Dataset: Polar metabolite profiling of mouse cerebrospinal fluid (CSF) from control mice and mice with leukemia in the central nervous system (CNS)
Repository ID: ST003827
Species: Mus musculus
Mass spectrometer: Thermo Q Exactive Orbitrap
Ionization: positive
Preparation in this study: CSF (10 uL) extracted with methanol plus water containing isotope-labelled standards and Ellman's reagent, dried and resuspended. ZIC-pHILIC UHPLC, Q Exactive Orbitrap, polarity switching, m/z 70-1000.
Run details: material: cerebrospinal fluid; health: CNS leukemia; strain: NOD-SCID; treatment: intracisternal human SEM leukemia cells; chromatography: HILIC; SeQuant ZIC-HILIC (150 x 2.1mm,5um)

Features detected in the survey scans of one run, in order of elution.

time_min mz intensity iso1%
17.29 848.718 1.5e6 -
17.29 687.800 1.5e6 -
17.29 398.884 1.5e6 -
17.29 358.917 1.4e6 -
17.29 842.800 1.2e6 -
17.29 897.756 1.2e6 -
17.29 950.737 1.2e6 -
17.29 526.831 1.2e6 -
17.29 862.809 9.8e5 -
17.29 404.885 9.7e5 -
17.29 583.809 9.5e5 -
17.29 845.275 6.2e5 69
17.29 408.868 5.9e5 -
17.29 896.284 5.8e5 -
17.29 773.754 5.7e5 -
17.29 885.292 5.1e5 -
17.29 765.740 5.1e5 49
17.29 550.869 4.6e5 -
17.29 753.745 3.8e5 -
17.29 747.828 3.7e5 -
17.29 976.664 3.5e5 -
17.29 859.709 3.5e5 -
17.29 477.844 3.4e5 -
17.29 825.266 3.1e5 -
17.29 77.643 2.8e5 -
17.29 86.974 2.1e5 -
17.31 128.915 1.4e6 -
17.31 612.836 1.2e6 -
17.31 656.800 1.2e6 -
17.31 128.961 8.3e5 -
17.31 835.756 7.7e5 -
17.31 837.726 7.4e5 -
17.31 823.293 7.0e5 156
17.31 959.754 6.5e5 -
17.31 678.768 5.9e5 -
17.31 128.965 5.3e5 -
17.31 844.723 4.2e5 -
17.31 949.265 3.6e5 -
17.31 843.302 2.8e5 -
17.31 901.700 2.7e5 -
17.31 70.753 2.4e5 -
17.31 358.880 2.0e5 -
17.31 84.969 1.7e5 -
17.34 917.765 1.7e6 -
17.34 855.764 1.4e6 -
17.34 908.744 7.2e5 -
17.34 865.283 7.0e5 -
17.34 784.744 6.6e5 -
17.34 887.266 4.9e5 -
17.34 761.292 4.7e5 -
17.34 708.311 4.3e5 70
17.34 979.764 4.1e5 -
17.34 930.726 3.9e5 -
17.34 666.320 3.6e5 -
17.34 316.906 3.4e5 -
17.34 822.741 3.1e5 -
17.34 82.089 2.9e5 -
17.34 759.319 2.7e5 -
17.34 606.292 2.6e5 -
17.34 938.775 2.6e5 -
17.34 100.751 2.4e5 -
17.34 80.084 1.9e5 -
17.37 707.809 2.3e6 13
17.37 727.819 2.2e6 -
17.37 954.682 2.0e6 20
17.37 665.818 1.9e6 -
17.37 771.782 1.8e6 -
17.37 128.914 1.5e6 -
17.37 729.791 1.5e6 -
17.37 990.756 1.4e6 -
17.37 623.827 1.4e6 -
17.37 634.818 1.1e6 -
17.37 910.720 1.1e6 -
17.37 487.867 1.0e6 -
17.37 615.812 8.8e5 -
17.37 926.784 8.0e5 -
17.37 550.837 7.8e5 -
17.37 846.745 7.7e5 -
17.37 877.746 7.2e5 -
17.37 939.746 6.5e5 -
17.37 700.765 5.7e5 -
17.37 697.319 5.5e5 -
17.37 721.775 5.4e5 -
17.37 234.901 4.8e5 -
17.37 899.727 4.7e5 -
17.37 801.311 4.6e5 -
17.37 504.804 4.5e5 -
17.37 718.831 4.4e5 -
17.37 221.110 4.2e5 -
17.37 868.728 4.0e5 -
17.37 688.301 3.7e5 -
17.37 719.301 3.2e5 -
17.37 75.200 3.1e5 -
17.37 741.282 3.1e5 -
17.37 824.797 3.0e5 -
17.37 70.754 3.0e5 -
17.37 779.830 3.0e5 -
17.37 79.646 2.8e5 -
17.37 73.196 2.7e5 -
17.37 908.782 2.7e5 -
17.37 100.752 2.3e5 -
17.37 89.415 2.2e5 -
17.37 89.417 1.8e5 -
17.39 128.993 1.3e6 -
17.39 448.848 1.1e6 -
17.39 603.819 1.1e6 -
17.39 593.830 1.0e6 -
17.39 531.831 7.7e5 -
17.39 625.801 7.0e5 -
17.39 209.972 6.5e5 -
17.39 466.841 6.5e5 -
17.39 876.774 5.8e5 -
17.39 728.321 5.7e5 -
17.39 890.709 5.0e5 -
17.39 342.896 4.6e5 -
17.39 918.265 4.4e5 -
17.39 827.739 4.0e5 -
17.39 921.709 3.9e5 -
17.39 743.758 3.6e5 -
17.39 677.310 3.6e5 -
17.39 647.781 3.4e5 -
17.39 802.815 3.2e5 -
17.39 750.802 3.0e5 -
17.39 834.785 3.0e5 -
17.39 705.837 2.8e5 -
17.42 276.914 2.4e6 -
17.42 274.935 1.4e6 -
17.42 519.836 1.0e6 -
17.42 317.915 6.6e5 -
17.42 792.292 6.1e5 -
17.42 656.831 5.4e5 -
17.42 678.813 4.8e5 -
17.42 253.931 3.8e5 -
17.42 611.866 3.7e5 -
17.42 340.853 2.5e5 -
17.42 314.888 1.8e5 -
17.45 128.965 4.6e5 -
17.45 717.329 3.9e5 -
17.45 686.329 3.2e5 -
17.45 88.977 2.4e5 -
17.47 426.867 9.0e5 -
17.47 181.008 2.6e5 -
17.47 235.016 2.2e5 -
17.50 169.980 1.2e6 -
17.50 169.949 9.9e5 -
17.50 866.722 6.1e5 -
17.50 532.831 5.0e5 -
17.50 236.933 4.8e5 -
17.50 695.849 4.4e5 -
17.50 213.146 4.3e5 -
17.50 572.819 3.9e5 -
17.50 315.905 3.9e5 -
17.50 128.939 3.7e5 -
17.50 941.717 3.1e5 -
17.50 728.820 2.3e5 -
17.50 886.797 2.2e5 -
17.50 852.760 2.0e5 -
17.52 861.778 6.9e5 -
17.52 914.761 5.8e5 -
17.52 726.787 5.2e5 -
17.52 819.787 5.1e5 -
17.52 841.769 4.7e5 -
17.52 788.787 4.1e5 -
17.52 622.795 4.0e5 -
17.52 768.778 3.3e5 -
17.52 413.265 2.9e5 -
17.52 91.697 2.7e5 -
17.52 128.972 2.6e5 -
17.52 925.750 2.6e5 -
17.52 948.672 1.6e5 -
17.55 830.779 5.9e5 -
17.55 735.805 5.5e5 -
17.55 746.798 5.0e5 -
17.55 810.770 4.9e5 -
17.55 128.970 3.9e5 -
17.55 234.822 3.1e5 -
17.55 673.804 3.1e5 -
17.58 78.956 1.8e6 -
17.58 440.942 9.4e5 -
17.58 462.925 5.7e5 -
17.58 799.778 5.2e5 -
17.58 704.805 4.5e5 -
17.58 883.761 4.2e5 -
17.58 715.797 4.2e5 -
17.58 714.737 4.2e5 -
17.58 695.786 4.0e5 -
17.58 776.765 3.8e5 -
17.58 808.798 3.3e5 -
17.58 631.814 3.0e5 -
17.58 292.907 3.0e5 -
17.60 440.837 2.0e6 -
17.60 546.802 1.2e6 -
17.60 652.765 8.5e5 -
17.60 798.747 5.9e5 -
17.60 780.710 5.2e5 -
17.60 684.796 4.5e5 -
17.60 777.796 4.1e5 -
17.60 626.837 3.1e5 -
17.60 894.751 2.9e5 -
17.60 85.076 2.5e5 -
17.60 358.880 2.4e5 -
17.60 675.778 2.3e5 -
17.60 610.773 2.0e5 -
17.63 568.783 2.6e6 7
17.63 502.812 2.5e6 5
17.63 608.775 1.4e6 -
17.63 524.820 1.3e6 -
17.63 480.856 1.3e6 -
17.63 630.783 1.1e6 -
17.63 674.746 1.1e6 -
17.63 714.765 9.4e5 -
17.63 436.840 9.0e5 -
17.63 648.819 8.0e5 -
17.63 838.766 7.1e5 -
17.63 922.747 5.4e5 -
17.63 872.769 4.5e5 -
17.63 842.709 3.3e5 -
17.63 710.819 3.2e5 -
17.63 81.045 3.1e5 -
17.63 252.895 2.8e5 -
17.63 580.810 2.5e5 -
17.63 419.859 1.9e5 -
17.63 610.801 1.8e5 -
17.63 723.784 1.6e5 -
17.66 692.782 1.2e6 -
17.66 586.819 1.1e6 -
17.66 330.876 1.0e6 -
17.66 608.802 1.0e6 -
17.66 736.747 6.0e5 -
17.66 816.783 5.7e5 -
17.66 186.918 5.4e5 -
17.66 900.766 5.1e5 -
17.66 820.729 4.3e5 -
17.66 758.728 4.1e5 -
17.66 860.747 2.9e5 -
17.66 134.081 2.7e5 -
17.66 662.814 2.6e5 -
17.66 642.805 2.4e5 -
17.66 226.904 2.1e5 -
17.66 558.829 2.0e5 -
17.66 589.823 1.4e5 -
17.66 374.827 1.2e5 -
17.68 502.837 1.5e6 -
17.68 542.856 1.1e6 -
17.68 670.801 1.1e6 -
17.68 564.838 1.0e6 -
17.68 268.901 9.9e5 -
17.68 732.802 7.5e5 -
17.68 754.783 6.3e5 -
17.68 944.729 2.6e5 -
17.68 442.836 2.1e5 -
17.68 458.873 1.9e5 -
17.68 128.966 1.9e5 -
17.68 318.879 1.9e5 -
17.71 418.855 2.3e6 -
17.71 312.891 1.1e6 -
17.71 584.757 3.4e5 -
17.74 224.912 1.5e6 -
17.74 412.821 6.8e5 -
17.74 228.909 4.9e5 -
17.74 374.865 3.6e5 -
17.74 228.006 3.5e5 -
17.74 518.785 3.0e5 -
17.74 624.749 2.2e5 -
17.74 690.720 1.9e5 -
17.76 118.086 2.2e6 -
17.76 440.942 9.1e5 -
17.76 180.964 3.3e5 -
17.76 398.846 3.0e5 -
17.76 226.936 2.6e5 -
17.76 624.774 2.1e5 -
17.76 412.847 1.8e5 -
17.76 128.936 1.8e5 -
17.76 686.775 1.7e5 -
17.76 420.853 1.7e5 -
17.79 306.857 1.3e6 -
17.79 396.873 8.2e5 -
17.79 80.954 2.2e5 -
17.79 518.812 2.0e5 -
17.79 602.793 1.9e5 -
17.82 372.829 8.8e5 -
17.82 478.793 5.0e5 -
17.82 144.933 3.1e5 -
17.82 456.811 2.8e5 -
17.82 496.829 2.3e5 -
17.82 165.066 1.4e5 -
17.84 266.865 2.0e6 -
17.84 115.123 1.9e6 -
17.84 350.847 4.7e5 -
17.84 144.921 3.2e5 -
17.84 434.829 2.7e5 -
17.84 268.863 2.7e5 -
17.84 282.838 2.0e5 -
17.84 484.894 1.5e5 -
17.84 164.103 1.5e5 -
17.84 322.831 1.2e5 -
17.84 284.875 1.2e5 -
17.87 200.894 7.8e5 -
17.87 94.929 4.4e5 -
17.87 252.048 2.0e5 -
17.87 308.855 1.7e5 -
17.87 328.865 1.6e5 -
17.90 88.076 1.8e6 -
17.90 83.060 1.5e6 -
17.90 162.899 6.1e5 -
17.90 140.971 4.4e5 -
17.90 243.980 2.0e5 -
17.90 188.175 1.4e5 -
17.92 176.875 1.5e5 -
17.98 210.089 1.2e5 -
18.00 250.050 2.7e6 8
18.00 144.065 4.3e5 -
18.00 421.172 1.3e5 -
18.09 332.161 1.6e5 -
18.11 115.123 2.4e6 -
18.14 144.138 3.8e5 -
18.14 204.226 1.6e5 -
18.14 429.239 1.3e5 -
18.17 144.065 4.0e5 -
18.36 132.077 1.5e5 -
18.66 202.068 2.3e5 -
18.66 405.199 1.7e5 28
18.85 207.073 2.9e5 -
19.32 144.065 4.3e5 -
19.51 128.953 2.5e6 -
19.73 115.123 2.7e6 -
19.73 212.105 1.4e5 -
19.75 144.065 4.1e5 8
20.08 115.123 2.4e6 -
20.08 132.077 2.2e5 -
20.27 234.917 1.2e6 -
20.27 274.910 7.3e5 -
20.27 168.946 4.9e5 -
20.27 445.977 4.1e5 -
20.27 340.881 3.5e5 -
20.27 168.069 3.0e5 -
20.27 402.882 1.2e5 -
